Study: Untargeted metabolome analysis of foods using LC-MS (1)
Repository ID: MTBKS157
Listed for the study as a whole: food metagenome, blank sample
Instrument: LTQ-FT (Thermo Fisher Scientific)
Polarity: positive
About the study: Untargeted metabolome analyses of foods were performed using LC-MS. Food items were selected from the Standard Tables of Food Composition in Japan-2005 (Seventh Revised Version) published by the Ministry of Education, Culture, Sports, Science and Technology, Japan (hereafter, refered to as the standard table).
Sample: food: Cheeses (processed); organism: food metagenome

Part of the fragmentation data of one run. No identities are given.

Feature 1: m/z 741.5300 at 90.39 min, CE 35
m=599.575 i=367
m=600.589 i=1000

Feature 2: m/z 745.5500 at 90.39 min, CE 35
m=602.568 i=247
m=603.743 i=253
m=604.645 i=1000

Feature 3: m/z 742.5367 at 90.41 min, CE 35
m=601.515 i=1000

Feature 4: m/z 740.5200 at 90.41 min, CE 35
m=599.549 i=1000

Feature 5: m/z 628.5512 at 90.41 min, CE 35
m=327.345 i=47
m=355.301 i=765
m=383.378 i=498
m=507.285 i=48
m=523.585 i=1000
m=611.216 i=235

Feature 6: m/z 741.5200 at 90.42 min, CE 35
m=599.613 i=317
m=600.543 i=1000

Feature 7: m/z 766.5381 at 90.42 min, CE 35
m=625.569 i=165
m=626.607 i=1000

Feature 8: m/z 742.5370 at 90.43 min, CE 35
m=601.511 i=1000

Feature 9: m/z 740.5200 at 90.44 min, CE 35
m=599.514 i=1000

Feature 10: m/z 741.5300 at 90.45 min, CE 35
m=295.275 i=311
m=411.878 i=142
m=477.471 i=595
m=478.260 i=271
m=575.890 i=186
m=600.297 i=1000
m=697.566 i=386
m=698.495 i=617
m=705.644 i=286

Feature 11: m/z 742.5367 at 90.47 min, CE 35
m=601.514 i=89
m=602.553 i=536
m=603.557 i=1000

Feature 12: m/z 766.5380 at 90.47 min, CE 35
m=341.376 i=71
m=624.951 i=68
m=625.623 i=1000
m=722.840 i=63

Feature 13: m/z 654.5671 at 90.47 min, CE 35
m=355.346 i=849
m=381.441 i=159
m=383.415 i=203
m=409.341 i=615
m=549.471 i=1000
m=636.895 i=78
m=637.583 i=108

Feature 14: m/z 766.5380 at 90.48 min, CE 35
m=625.483 i=266
m=626.508 i=1000
m=669.546 i=53

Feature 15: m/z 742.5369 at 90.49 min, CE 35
m=601.561 i=112
m=602.566 i=315
m=603.558 i=1000

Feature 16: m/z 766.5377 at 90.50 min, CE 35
m=341.380 i=91
m=625.490 i=1000
m=723.540 i=44

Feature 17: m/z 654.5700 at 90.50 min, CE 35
m=355.385 i=862
m=381.360 i=181
m=383.329 i=203
m=409.375 i=526
m=521.471 i=59
m=549.589 i=1000
m=637.585 i=126

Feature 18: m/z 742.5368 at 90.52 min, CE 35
m=601.555 i=1000
m=602.568 i=421

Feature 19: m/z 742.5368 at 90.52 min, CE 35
m=601.511 i=78
m=602.834 i=245
m=603.693 i=1000

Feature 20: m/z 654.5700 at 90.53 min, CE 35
m=355.352 i=1000
m=381.326 i=132
m=383.365 i=178
m=409.352 i=523
m=549.504 i=954
m=636.772 i=67
m=637.593 i=184

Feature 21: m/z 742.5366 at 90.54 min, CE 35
m=601.568 i=766
m=602.539 i=1000

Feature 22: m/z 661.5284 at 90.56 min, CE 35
m=184.198 i=486
m=251.203 i=247
m=363.269 i=167
m=383.346 i=170
m=433.386 i=159
m=461.686 i=209
m=496.911 i=175
m=501.307 i=289
m=524.418 i=249
m=550.477 i=449
m=626.468 i=301
m=643.494 i=1000
m=644.639 i=283
m=645.546 i=198

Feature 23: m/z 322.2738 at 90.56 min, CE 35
m=178.141 i=62
m=184.208 i=60
m=198.892 i=44
m=228.264 i=56
m=250.234 i=82
m=263.238 i=42
m=280.808 i=42
m=291.177 i=528
m=304.351 i=1000
m=305.336 i=66

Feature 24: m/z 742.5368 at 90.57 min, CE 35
m=601.543 i=927
m=602.531 i=1000

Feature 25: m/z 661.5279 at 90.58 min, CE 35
m=184.021 i=476
m=362.258 i=251
m=363.406 i=90
m=391.746 i=212
m=405.206 i=426
m=461.521 i=111
m=473.305 i=240
m=508.520 i=524
m=549.220 i=221
m=551.602 i=150
m=595.173 i=928
m=616.202 i=308
m=625.444 i=160
m=643.519 i=1000

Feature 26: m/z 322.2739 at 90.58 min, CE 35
m=110.974 i=121
m=166.022 i=153
m=171.105 i=366
m=180.118 i=480
m=184.097 i=221
m=220.166 i=292
m=245.305 i=139
m=248.250 i=225
m=262.246 i=169
m=263.123 i=343
m=280.176 i=191
m=281.160 i=511
m=291.237 i=1000
m=305.159 i=225

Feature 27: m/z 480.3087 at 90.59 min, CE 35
m=339.316 i=481
m=419.217 i=127
m=462.219 i=1000

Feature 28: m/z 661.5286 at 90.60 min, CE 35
m=184.074 i=440
m=307.070 i=120
m=355.404 i=124
m=363.255 i=454
m=405.434 i=376
m=489.761 i=351
m=515.349 i=150
m=545.476 i=421
m=549.474 i=130
m=550.794 i=231
m=572.488 i=321
m=573.330 i=116
m=587.604 i=179
m=643.392 i=1000

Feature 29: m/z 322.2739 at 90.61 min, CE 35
m=178.123 i=104
m=185.083 i=50
m=225.115 i=60
m=234.077 i=54
m=262.196 i=72
m=263.264 i=148
m=264.991 i=56
m=281.238 i=79
m=291.108 i=640
m=302.315 i=136
m=304.242 i=1000

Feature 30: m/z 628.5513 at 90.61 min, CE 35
m=327.223 i=63
m=328.344 i=43
m=355.311 i=1000
m=356.377 i=447
m=383.350 i=566
m=384.408 i=290
m=411.442 i=41
m=508.250 i=51
m=523.540 i=918
m=524.525 i=917
m=611.628 i=66
m=612.389 i=320

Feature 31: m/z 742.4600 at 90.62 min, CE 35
m=601.504 i=1000

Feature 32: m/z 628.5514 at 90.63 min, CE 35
m=355.315 i=460
m=356.296 i=630
m=370.317 i=59
m=383.418 i=244
m=384.360 i=448
m=417.877 i=47
m=506.730 i=51
m=523.543 i=506
m=524.519 i=1000
m=594.330 i=56
m=612.340 i=559

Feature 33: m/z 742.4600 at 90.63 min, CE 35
m=601.505 i=1000

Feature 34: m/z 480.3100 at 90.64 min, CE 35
m=339.365 i=633
m=418.986 i=81
m=462.226 i=1000

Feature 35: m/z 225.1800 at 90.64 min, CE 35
m=189.120 i=135
m=207.071 i=1000

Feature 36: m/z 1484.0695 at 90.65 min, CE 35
m=599.403 i=260
m=600.592 i=377
m=601.495 i=453
m=602.415 i=105
m=740.335 i=801
m=741.528 i=1000
m=742.336 i=131
m=743.299 i=260
m=764.207 i=70
m=766.647 i=77
m=1481.356 i=72

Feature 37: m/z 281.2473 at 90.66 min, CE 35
m=179.105 i=50
m=183.069 i=50
m=197.060 i=61
m=225.089 i=73
m=245.239 i=158
m=263.175 i=1000

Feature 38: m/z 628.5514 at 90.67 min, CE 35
m=355.342 i=869
m=356.400 i=511
m=383.433 i=342
m=384.431 i=439
m=411.205 i=65
m=508.369 i=46
m=523.451 i=688
m=524.563 i=1000
m=612.401 i=536

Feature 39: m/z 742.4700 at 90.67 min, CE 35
m=601.528 i=1000

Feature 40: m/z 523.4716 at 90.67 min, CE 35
m=165.126 i=296
m=183.823 i=375
m=209.103 i=168
m=211.142 i=617
m=236.961 i=102
m=239.107 i=1000
m=261.302 i=193
m=338.701 i=127
m=418.142 i=292
m=445.542 i=91
m=454.186 i=143
m=478.216 i=192
m=505.281 i=999
m=506.437 i=368

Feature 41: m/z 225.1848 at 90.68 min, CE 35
m=189.126 i=87
m=207.060 i=1000

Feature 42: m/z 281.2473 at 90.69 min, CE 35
m=183.038 i=49
m=196.823 i=43
m=211.108 i=47
m=225.131 i=50
m=239.217 i=50
m=245.286 i=222
m=263.196 i=1000

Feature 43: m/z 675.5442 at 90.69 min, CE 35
m=598.786 i=46
m=657.573 i=1000

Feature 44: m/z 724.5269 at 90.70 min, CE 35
m=266.334 i=87
m=361.402 i=201
m=364.288 i=1000
m=706.579 i=169

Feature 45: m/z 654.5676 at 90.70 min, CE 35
m=355.355 i=530
m=356.355 i=293
m=357.062 i=82
m=373.091 i=139
m=382.288 i=76
m=383.143 i=179
m=384.275 i=162
m=409.404 i=213
m=410.470 i=314
m=549.849 i=658
m=550.636 i=1000
m=551.310 i=125
m=637.318 i=192
m=638.328 i=214

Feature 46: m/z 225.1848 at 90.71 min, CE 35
m=189.105 i=116
m=207.091 i=1000

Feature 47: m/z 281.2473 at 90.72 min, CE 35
m=183.053 i=99
m=197.029 i=70
m=211.069 i=51
m=221.170 i=47
m=245.280 i=187
m=263.153 i=1000

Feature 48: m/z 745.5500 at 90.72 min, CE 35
m=602.502 i=198
m=603.633 i=443
m=604.603 i=1000

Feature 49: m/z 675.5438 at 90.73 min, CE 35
m=328.115 i=51
m=492.820 i=44
m=534.810 i=77
m=541.845 i=60
m=554.388 i=136
m=569.840 i=70
m=598.536 i=117
m=628.599 i=116
m=657.454 i=1000

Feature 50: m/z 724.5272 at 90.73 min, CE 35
m=266.297 i=89
m=361.395 i=173
m=364.399 i=1000
m=706.449 i=103

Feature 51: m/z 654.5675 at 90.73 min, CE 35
m=355.301 i=751
m=356.336 i=509
m=381.334 i=177
m=382.378 i=122
m=383.434 i=42
m=384.336 i=148
m=409.307 i=234
m=410.366 i=309
m=549.466 i=319
m=550.530 i=1000
m=551.438 i=70
m=598.991 i=55
m=637.237 i=142
m=638.418 i=205

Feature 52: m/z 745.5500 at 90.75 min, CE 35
m=602.557 i=239
m=603.668 i=400
m=604.622 i=1000

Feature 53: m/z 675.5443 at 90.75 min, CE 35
m=474.299 i=72
m=549.708 i=148
m=554.237 i=61
m=585.494 i=46
m=598.511 i=112
m=657.499 i=1000
m=658.227 i=468

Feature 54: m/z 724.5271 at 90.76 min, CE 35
m=361.417 i=249
m=364.335 i=1000
m=706.376 i=110

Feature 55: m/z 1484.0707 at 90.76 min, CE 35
m=600.577 i=500
m=601.315 i=395
m=716.664 i=304
m=740.617 i=897
m=741.262 i=1000
m=743.068 i=188
m=1367.599 i=568
m=1466.856 i=253

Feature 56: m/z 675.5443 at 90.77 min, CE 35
m=535.546 i=1000
m=657.764 i=104
m=658.656 i=211

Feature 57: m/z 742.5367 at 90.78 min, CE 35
m=601.596 i=1000

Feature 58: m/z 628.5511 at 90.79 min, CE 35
m=327.192 i=59
m=355.292 i=791
m=383.369 i=502
m=507.194 i=69
m=523.568 i=1000
m=611.149 i=555

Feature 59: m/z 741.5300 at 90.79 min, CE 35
m=339.337 i=292
m=435.707 i=159
m=481.527 i=179
m=524.466 i=1000
m=599.484 i=687
m=600.635 i=486
m=684.965 i=594
m=697.118 i=219
m=697.825 i=225

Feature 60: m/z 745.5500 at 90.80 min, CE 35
m=602.563 i=288
m=603.625 i=168
m=604.711 i=1000

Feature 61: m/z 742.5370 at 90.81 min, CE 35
m=601.547 i=1000

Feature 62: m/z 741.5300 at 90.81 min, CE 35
m=393.230 i=580
m=394.893 i=292
m=420.270 i=304
m=462.352 i=239
m=495.531 i=491
m=599.127 i=1000
m=599.885 i=789
m=600.547 i=279
m=638.621 i=515
m=672.481 i=307

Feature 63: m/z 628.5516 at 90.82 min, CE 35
m=327.384 i=69
m=355.392 i=870
m=383.325 i=524
m=507.286 i=72
m=523.500 i=1000
m=610.720 i=82
m=611.358 i=616

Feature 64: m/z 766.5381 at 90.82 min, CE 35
m=467.156 i=43
m=625.495 i=407
m=626.485 i=1000
m=723.430 i=48

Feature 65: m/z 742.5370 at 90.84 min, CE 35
m=601.047 i=183
m=601.676 i=1000

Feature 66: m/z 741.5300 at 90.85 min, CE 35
m=549.579 i=58
m=599.844 i=439
m=600.560 i=1000

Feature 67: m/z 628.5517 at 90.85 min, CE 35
m=327.338 i=55
m=355.316 i=744
m=383.430 i=491
m=507.314 i=65
m=523.573 i=1000
m=611.314 i=644

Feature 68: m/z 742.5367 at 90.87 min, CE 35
m=601.630 i=106
m=602.572 i=264
m=603.669 i=1000

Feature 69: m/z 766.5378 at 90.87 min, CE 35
m=341.331 i=57
m=625.569 i=1000
m=722.761 i=110
m=723.705 i=82

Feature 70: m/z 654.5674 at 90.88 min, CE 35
m=355.282 i=922
m=381.362 i=172
m=383.440 i=126
m=409.444 i=500
m=549.483 i=1000
m=636.648 i=65
m=637.554 i=90

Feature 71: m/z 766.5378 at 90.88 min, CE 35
m=626.432 i=1000
m=749.848 i=65

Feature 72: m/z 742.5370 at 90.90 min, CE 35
m=601.686 i=202
m=602.700 i=1000
m=603.592 i=935

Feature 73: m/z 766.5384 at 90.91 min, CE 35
m=341.369 i=67
m=625.583 i=1000
m=722.417 i=60
m=723.581 i=113

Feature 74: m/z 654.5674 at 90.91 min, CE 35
m=355.398 i=932
m=381.348 i=280
m=383.372 i=111
m=409.368 i=502
m=521.632 i=62
m=549.479 i=1000
m=636.671 i=60
m=637.600 i=261

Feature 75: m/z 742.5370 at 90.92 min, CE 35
m=601.582 i=1000
m=602.601 i=901

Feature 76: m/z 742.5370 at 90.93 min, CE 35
m=601.542 i=72
m=602.736 i=224
m=603.597 i=1000

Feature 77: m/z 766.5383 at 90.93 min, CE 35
m=341.048 i=79
m=389.344 i=58
m=577.011 i=91
m=625.477 i=1000
m=642.840 i=41
m=664.242 i=73
m=678.457 i=72
m=722.374 i=250
m=723.485 i=400

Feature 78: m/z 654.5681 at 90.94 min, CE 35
m=355.287 i=805
m=381.323 i=173
m=383.436 i=164
m=409.449 i=438
m=521.605 i=43
m=549.483 i=1000
m=636.786 i=89
m=637.495 i=186

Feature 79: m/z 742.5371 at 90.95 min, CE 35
m=601.567 i=1000
m=602.553 i=584

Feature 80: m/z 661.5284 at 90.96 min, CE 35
m=184.030 i=221
m=383.400 i=156
m=391.328 i=130
m=432.304 i=87
m=433.129 i=124
m=453.922 i=58
m=545.629 i=77
m=550.519 i=97
m=551.760 i=98
m=563.431 i=107
m=572.342 i=218
m=573.522 i=179
m=643.584 i=1000
m=644.582 i=164

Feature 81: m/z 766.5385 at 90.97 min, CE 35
m=341.420 i=211
m=385.053 i=55
m=625.654 i=286
m=626.638 i=1000
m=641.192 i=50
m=723.615 i=89
m=724.256 i=112

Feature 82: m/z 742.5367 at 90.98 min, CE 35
m=601.589 i=1000
m=602.541 i=500

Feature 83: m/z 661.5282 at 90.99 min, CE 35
m=269.020 i=103
m=378.210 i=80
m=383.393 i=138
m=406.150 i=149
m=416.467 i=99
m=468.667 i=78
m=515.616 i=128
m=550.393 i=84
m=572.628 i=157
m=573.487 i=87
m=580.322 i=122
m=597.241 i=131
m=643.478 i=1000
m=644.520 i=476

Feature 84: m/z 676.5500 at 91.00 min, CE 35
m=331.080 i=68
m=535.448 i=1000
m=658.234 i=185
m=658.889 i=45

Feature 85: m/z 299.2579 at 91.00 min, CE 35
m=111.084 i=49
m=183.168 i=78
m=185.189 i=63
m=197.109 i=85
m=199.180 i=50
m=211.047 i=77
m=225.065 i=57
m=245.293 i=229
m=263.321 i=1000
m=281.173 i=735

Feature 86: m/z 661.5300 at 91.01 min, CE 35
m=184.088 i=53
m=435.534 i=103
m=489.597 i=86
m=533.507 i=43
m=542.458 i=76
m=547.437 i=51
m=550.454 i=67
m=559.177 i=85
m=572.416 i=135
m=574.143 i=143
m=584.288 i=79
m=636.381 i=47
m=643.529 i=1000

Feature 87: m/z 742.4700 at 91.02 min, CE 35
m=601.034 i=194
m=601.664 i=1000

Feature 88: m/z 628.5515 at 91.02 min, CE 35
m=355.337 i=1000
m=356.412 i=444
m=383.428 i=628
m=384.409 i=334
m=412.417 i=74
m=507.489 i=65
m=508.380 i=90
m=523.521 i=782
m=524.557 i=846
m=612.192 i=860

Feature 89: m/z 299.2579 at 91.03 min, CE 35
m=138.968 i=45
m=166.992 i=40
m=169.120 i=46
m=183.082 i=82
m=184.943 i=43
m=197.071 i=94
m=198.983 i=44
m=211.125 i=128
m=225.022 i=42
m=263.251 i=1000
m=281.170 i=876

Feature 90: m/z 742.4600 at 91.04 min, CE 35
m=601.499 i=1000

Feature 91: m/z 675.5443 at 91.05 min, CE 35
m=535.520 i=1000
m=636.307 i=60
m=657.481 i=511
m=658.542 i=260
